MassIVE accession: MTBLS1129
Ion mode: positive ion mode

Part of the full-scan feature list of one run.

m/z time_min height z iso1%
877.957 3.57 2.7e4 2 90
720.454 3.62 2.2e5 1 32
233.080 3.62 1.1e5 1 10
742.434 3.62 7.8e4 1 32
576.375 3.63 8.1e4 1 24
646.576 3.63 1.1e5 2 41
646.324 3.63 7.1e4 2 124
861.426 3.63 2.7e4 3 158
736.402 3.64 1.1e5 2 49
736.148 3.64 6.3e4 2 146
884.882 3.68 3.6e4 - -
737.403 3.68 4.7e4 - -
884.677 3.68 4.4e4 1 6
737.236 3.68 3.7e4 3 109
884.479 3.68 3.6e4 1 16
737.736 3.68 2.6e4 - -
885.080 3.68 2.5e4 - -
857.461 3.73 2.9e4 3 137
720.454 3.82 2.5e5 1 31
742.434 3.82 2.3e5 1 31
562.357 3.82 3.3e4 1 26
748.446 3.83 2.4e5 1 32
770.428 3.83 4.4e4 1 32
576.375 3.86 3.2e6 1 36
756.450 3.86 2.4e6 1 37
716.456 3.86 9.3e5 1 31
558.366 3.86 9.2e5 1 24
734.744 3.86 6.9e5 1 22
522.345 3.86 3.5e5 1 25
734.850 3.86 3.1e5 - -
540.353 3.86 2.6e5 1 23
735.093 3.86 2.2e5 1 47
576.620 3.86 1.9e5 1 18
698.447 3.86 1.6e5 1 31
736.270 3.86 1.0e5 - -
386.711 3.86 7.5e4 2 39
576.812 3.86 7.3e4 1 30
576.930 3.86 4.5e4 - -
558.603 3.86 4.2e4 1 5
716.730 3.86 3.7e4 1 6
735.237 3.86 3.1e4 - -
736.603 3.86 2.9e4 - -
577.943 3.86 2.6e4 - -
734.474 3.87 5.1e6 1 71
734.956 3.87 2.8e5 1 24
756.731 3.87 8.6e4 1 6
772.422 3.87 7.2e4 1 30
320.673 3.87 6.2e4 2 32
560.379 3.91 4.2e4 1 24
704.457 3.91 6.1e4 1 32
726.439 3.91 4.4e4 1 30
724.425 4.01 3.7e4 1 30
84.961 4.01 8.5e5 - -
298.046 4.01 4.4e4 - -
726.437 4.09 2.7e4 1 28
724.424 4.09 3.5e4 1 34
748.484 4.13 5.3e4 1 35
718.473 4.14 1.9e6 1 30
740.456 4.14 6.1e5 1 30
560.379 4.14 4.7e5 1 24
542.367 4.14 3.0e5 1 25
524.358 4.14 1.7e5 1 24
700.463 4.14 1.2e5 1 31
718.747 4.14 7.6e4 1 15
558.366 4.17 1.5e6 1 27
716.456 4.17 5.7e5 1 30
540.353 4.17 4.1e5 1 22
522.344 4.17 2.3e5 1 24
558.603 4.17 7.2e4 1 11
738.442 4.17 1.2e6 1 34
754.414 4.17 1.2e5 1 30
738.715 4.17 5.0e4 1 8
732.452 4.18 3.8e4 1 35
471.183 4.21 3.3e4 1 18
246.244 4.27 1.3e5 - -
435.167 4.28 7.0e4 1 16
187.127 4.28 2.8e4 1 10
702.441 4.28 2.6e4 1 32
398.341 4.29 3.0e4 1 26
716.456 4.37 2.1e6 1 36
558.363 4.37 1.0e6 1 26
738.437 4.37 1.7e5 1 32
716.730 4.37 1.0e5 1 18
558.603 4.37 5.0e4 1 7
716.943 4.37 3.0e4 - -
261.110 4.40 1.2e5 1 11
732.488 4.41 4.1e4 1 32
742.453 4.45 1.4e5 1 30
584.360 4.45 3.5e4 1 28
84.961 4.51 7.8e5 - -
158.154 4.66 1.1e5 1 9
225.195 4.72 2.6e4 - -
130.966 4.85 2.8e4 - -
299.183 4.90 3.6e4 1 13
274.276 4.91 4.3e5 1 15
230.249 4.93 3.8e4 1 14
290.269 4.96 9.2e4 1 14
214.920 5.01 8.8e5 1 4
84.960 5.01 7.5e5 - -
298.045 5.01 3.4e4 - -
125.987 5.02 1.8e5 - -
142.976 5.06 3.1e4 - -
242.285 5.12 2.4e5 1 13
230.246 5.22 2.6e4 1 14
387.320 5.33 5.4e4 1 18
437.193 5.41 2.5e4 1 23
429.368 5.44 2.5e4 1 21
413.337 5.49 1.1e5 1 19
302.305 5.50 3.8e4 1 18
214.920 5.51 8.0e5 1 4
84.960 5.51 6.9e5 - -
362.891 5.51 2.5e4 - -
357.279 5.53 3.4e4 1 24
354.284 5.61 1.1e5 1 14
359.239 5.61 8.5e4 1 13
337.105 5.62 2.5e5 1 15
263.201 5.64 2.8e4 - -
282.281 5.73 1.2e5 1 17
289.139 5.74 3.2e4 1 13
494.322 5.80 4.7e4 1 20
299.220 5.84 8.0e4 1 13
343.244 5.86 3.2e4 1 15
520.339 5.91 4.2e4 1 23
526.291 5.97 3.0e4 1 25
478.294 5.99 8.8e4 1 20
502.292 6.00 2.2e5 1 20
84.960 6.01 7.4e5 - -
541.241 6.01 3.5e4 - -
362.891 6.01 2.7e4 - -
520.341 6.02 6.3e5 1 20
544.339 6.02 2.0e5 1 22
279.650 6.02 1.0e5 2 26
104.107 6.02 7.8e4 1 5
542.321 6.02 6.2e4 1 19
291.646 6.02 3.7e4 2 28
520.570 6.02 2.6e4 - -
424.342 6.13 2.8e4 1 24
496.339 6.17 3.8e5 1 17
267.648 6.17 5.6e4 2 24
104.107 6.17 3.6e4 1 5
518.322 6.17 4.0e4 1 21
269.210 6.27 9.7e4 1 12
752.515 6.27 6.1e4 1 38
313.236 6.27 3.9e5 1 12
291.252 6.27 2.9e4 1 16
357.260 6.28 7.4e4 1 16
335.278 6.28 4.7e4 - -
454.294 6.28 3.4e5 1 16
708.487 6.28 1.7e5 1 30
246.623 6.28 3.3e4 2 24
476.274 6.28 3.3e4 1 17
436.282 6.28 2.9e4 1 20
713.441 6.28 2.7e4 1 32
664.462 6.30 2.8e5 1 28
669.418 6.30 4.7e4 1 29
104.106 6.31 1.2e5 1 4
597.281 6.31 3.1e4 1 27
496.342 6.31 3.7e6 1 35
518.322 6.31 1.1e6 1 19
267.648 6.31 6.2e5 2 21
496.567 6.31 2.7e5 1 21
580.292 6.31 1.3e5 - -
515.312 6.31 1.2e5 2 51
496.744 6.31 9.7e4 1 29
496.856 6.31 6.3e4 1 47
534.293 6.31 6.1e4 1 21
276.654 6.31 5.5e4 2 25
518.555 6.31 4.8e4 1 3
459.249 6.31 4.7e4 1 20
309.625 6.31 4.6e4 2 28
478.329 6.31 4.4e4 1 22
625.391 6.32 6.7e4 1 27
366.336 6.32 4.6e4 1 19
620.435 6.32 4.1e5 1 26
576.409 6.34 5.1e5 1 23
581.367 6.34 8.8e4 1 26
522.355 6.34 7.1e4 1 21
532.386 6.35 4.4e5 1 23
537.340 6.35 1.3e5 1 23
471.330 6.36 2.8e4 - -
488.357 6.37 2.9e5 1 20
493.312 6.37 2.0e5 1 21
421.233 6.37 4.5e4 1 16
449.289 6.38 2.2e5 1 18
400.341 6.38 1.6e5 1 20
444.332 6.38 1.4e5 1 20
332.332 6.38 5.3e4 1 20
427.305 6.38 3.6e4 - -
405.261 6.38 2.3e5 1 17
361.235 6.38 1.5e5 1 16
383.278 6.38 2.6e4 - -
518.257 6.44 2.6e4 1 19
480.310 6.45 4.6e5 1 18
259.631 6.45 3.9e4 2 24
502.288 6.45 3.8e4 1 21
475.212 6.45 2.9e4 - -
522.355 6.47 1.2e6 1 22
544.337 6.47 2.8e5 1 22
280.657 6.47 1.6e5 2 25
522.589 6.47 5.8e4 1 8
104.106 6.47 8.3e4 1 4
606.307 6.47 3.0e4 1 27
438.297 6.48 5.9e5 1 17
426.359 6.48 1.1e5 1 22
238.627 6.48 3.6e4 2 23
460.277 6.48 3.5e4 1 19
438.511 6.48 2.7e4 - -
482.358 6.48 2.6e4 1 24
610.370 6.49 3.2e4 1 25
214.920 6.51 8.7e5 1 4
84.960 6.51 7.2e5 - -
298.045 6.51 2.8e4 - -
383.206 6.55 2.3e5 1 15
342.336 6.58 4.9e4 1 19
464.315 6.63 2.3e5 1 19
358.367 6.64 1.8e5 1 19
548.370 6.64 2.9e4 1 26
368.352 6.67 1.6e5 1 33
510.354 6.68 4.6e4 1 21
327.252 6.70 5.2e5 1 13
283.223 6.70 1.3e5 1 13
371.275 6.70 6.3e4 1 18
305.269 6.70 4.2e4 1 16
349.295 6.70 2.7e4 - -
464.315 6.72 1.3e5 1 19
594.375 6.73 6.4e4 1 29
360.362 6.85 5.7e4 1 21
428.373 6.87 1.4e5 1 22
482.322 6.88 3.8e4 1 22
341.305 6.88 2.6e4 1 21
524.371 6.90 9.2e4 1 23
425.215 7.00 1.4e5 1 16
214.920 7.01 8.6e5 - -
84.960 7.01 6.8e5 - -
464.315 7.03 7.3e4 1 19
260.641 7.03 6.2e4 2 26
520.271 7.03 3.7e4 1 19
482.326 7.03 1.2e6 1 17
504.307 7.03 1.2e5 1 19
341.306 7.03 5.4e4 1 19
482.547 7.03 5.1e4 1 6
524.372 7.05 2.5e6 1 22
546.353 7.05 6.7e5 1 21
281.666 7.05 1.5e5 - -
524.605 7.05 1.0e5 1 18
524.785 7.05 3.6e4 1 10
562.328 7.05 2.7e4 1 27
546.588 7.05 2.6e4 - -
282.164 7.06 3.7e4 - -
608.324 7.06 3.5e4 1 28
104.106 7.07 9.4e4 1 4
550.387 7.15 2.9e4 1 27
303.232 7.21 7.6e4 1 18
341.178 7.21 2.7e4 1 18
252.643 7.22 3.3e4 2 25
466.330 7.23 1.0e6 1 20
488.312 7.23 8.6e4 1 21
388.395 7.23 7.5e4 1 24
466.549 7.23 5.5e4 1 5
279.233 7.29 8.1e4 1 16
622.409 7.44 4.0e4 1 27
644.389 7.44 2.5e4 1 29
329.250 7.46 2.4e5 1 18
367.194 7.46 5.4e4 1 19
84.960 7.51 6.2e5 - -
237.222 7.55 2.9e4 1 16
305.248 7.59 1.4e6 1 17
703.576 7.59 2.0e5 1 33
287.239 7.59 1.2e5 1 18
361.167 7.59 1.0e5 1 19
343.195 7.59 9.9e4 1 16
349.211 7.59 6.6e4 1 17
269.227 7.59 4.0e4 - -
788.614 7.59 4.6e4 1 36
270.279 7.60 3.6e4 - -
282.281 7.62 2.8e4 1 18
368.426 7.63 8.8e4 1 21
331.265 7.66 8.7e4 1 19
263.237 7.69 2.8e5 1 15
245.224 7.69 7.0e4 1 17
725.554 7.69 2.8e5 1 34
808.582 7.69 2.6e5 - -
337.169 7.69 1.5e5 1 16
850.550 7.69 3.6e4 1 38
782.851 7.69 3.4e4 1 7
805.553 7.69 3.1e4 - -
811.600 7.69 2.9e4 1 38
807.569 7.69 2.6e4 - -
196.171 7.73 2.0e5 1 10
313.272 7.73 4.7e4 1 16
339.290 7.82 3.1e4 1 20
488.358 7.83 3.2e4 - -
307.263 7.85 2.8e4 1 19
90.507 7.85 4.5e4 - -
836.539 7.91 3.3e4 1 38
139.987 7.92 1.2e5 - -
141.984 7.92 4.0e4 - -
494.360 7.98 6.4e4 1 23
125.987 8.01 3.0e4 - -
675.542 8.01 6.6e4 1 30
705.587 8.01 4.9e4 1 28
760.586 8.02 6.4e5 1 32
786.600 8.02 1.5e5 1 36
758.568 8.02 9.6e4 1 32
697.524 8.02 5.5e4 1 33
406.329 8.03 1.3e5 1 19
338.342 8.03 8.7e4 1 19
395.219 8.09 2.5e4 1 22
198.185 8.12 6.3e4 - -
782.565 8.15 1.0e6 1 39
808.582 8.15 3.1e5 1 34
780.551 8.15 1.8e5 1 35
804.549 8.15 1.2e5 1 36
806.564 8.15 1.1e5 1 30
727.568 8.15 7.5e4 1 27
828.544 8.15 5.8e4 1 40
756.551 8.15 4.7e4 1 31
723.536 8.15 4.2e4 1 54
782.851 8.15 3.9e4 1 7
537.339 8.15 3.3e4 1 27
850.538 8.15 3.1e4 - -
581.366 8.15 2.7e4 1 28
812.538 8.19 9.7e4 1 36
790.559 8.19 5.7e4 1 38
310.309 8.22 2.5e4 1 18
284.295 8.23 3.1e4 1 19
473.299 8.23 4.6e4 1 21
451.318 8.23 3.3e4 1 20
838.553 8.23 2.5e4 1 41
810.523 8.40 2.9e4 1 39
708.508 8.46 2.5e4 1 41
663.453 8.47 2.8e4 - -
605.436 8.52 3.1e4 1 29
561.412 8.52 3.4e4 1 28
413.266 8.60 4.3e5 1 19
391.283 8.60 6.3e4 1 21
401.340 8.65 8.2e4 1 23
804.549 8.66 5.6e4 1 42
338.342 8.75 3.1e5 1 18
758.568 9.12 4.4e4 1 39
429.372 9.46 2.6e4 1 28
553.392 9.56 1.1e5 1 26
531.409 9.56 5.1e4 - -
102.128 10.56 5.5e4 1 6
144.984 10.58 1.9e6 1 3
103.956 10.58 1.2e6 1 1
493.312 10.58 9.1e4 1 20
537.341 10.58 8.5e4 1 26
581.366 10.58 7.3e4 1 24
449.288 10.58 7.0e4 1 21
413.266 10.58 5.9e4 1 19
405.261 10.58 5.1e4 1 21
147.103 10.58 3.8e4 - -
106.059 10.58 2.6e4 - -
124.088 10.59 3.0e5 - -
226.952 10.59 5.2e4 - -
625.392 10.59 4.6e4 1 28
158.965 10.59 2.9e4 - -
669.417 10.59 2.6e4 1 28
165.113 10.59 2.6e4 - -
850.552 10.59 3.4e5 1 35
848.542 10.59 2.3e5 1 35
876.569 10.59 2.1e5 1 35
878.580 10.59 8.1e4 1 29
430.913 10.59 5.9e4 - -
874.553 10.59 5.2e4 - -
793.556 10.59 4.4e4 - -
261.130 10.59 3.8e4 - -
362.925 10.59 3.5e4 - -
305.158 10.59 3.3e4 1 11
802.538 10.59 2.8e4 - -
808.581 10.60 9.9e5 1 34
725.554 10.60 7.4e5 1 34
139.988 10.60 4.0e5 - -
832.578 10.60 3.4e5 1 37
141.984 10.60 1.6e5 1 7
753.583 10.60 1.2e5 - -
756.551 10.60 1.2e5 - -
798.543 10.60 9.6e4 - -
766.569 10.60 9.0e4 - -
824.556 10.60 9.0e4 - -
782.849 10.60 5.5e4 - -
349.184 10.60 5.0e4 1 13
828.550 10.60 3.4e4 - -
816.582 10.60 3.2e4 1 34
782.565 10.60 1.7e6 1 38
780.551 10.60 1.1e6 1 37
810.596 10.60 9.6e5 1 31
806.565 10.60 4.2e5 1 35
804.552 10.60 8.6e4 - -
239.966 10.60 4.6e4 - -
344.876 10.60 4.1e4 - -
844.536 10.60 3.1e4 1 35
474.833 10.60 2.5e4 - -
760.586 10.61 3.4e6 1 35
758.567 10.61 2.6e6 1 34
786.600 10.61 1.8e6 1 36
703.572 10.61 1.1e6 1 36
784.581 10.61 9.0e5 1 33
788.615 10.61 6.4e5 1 34
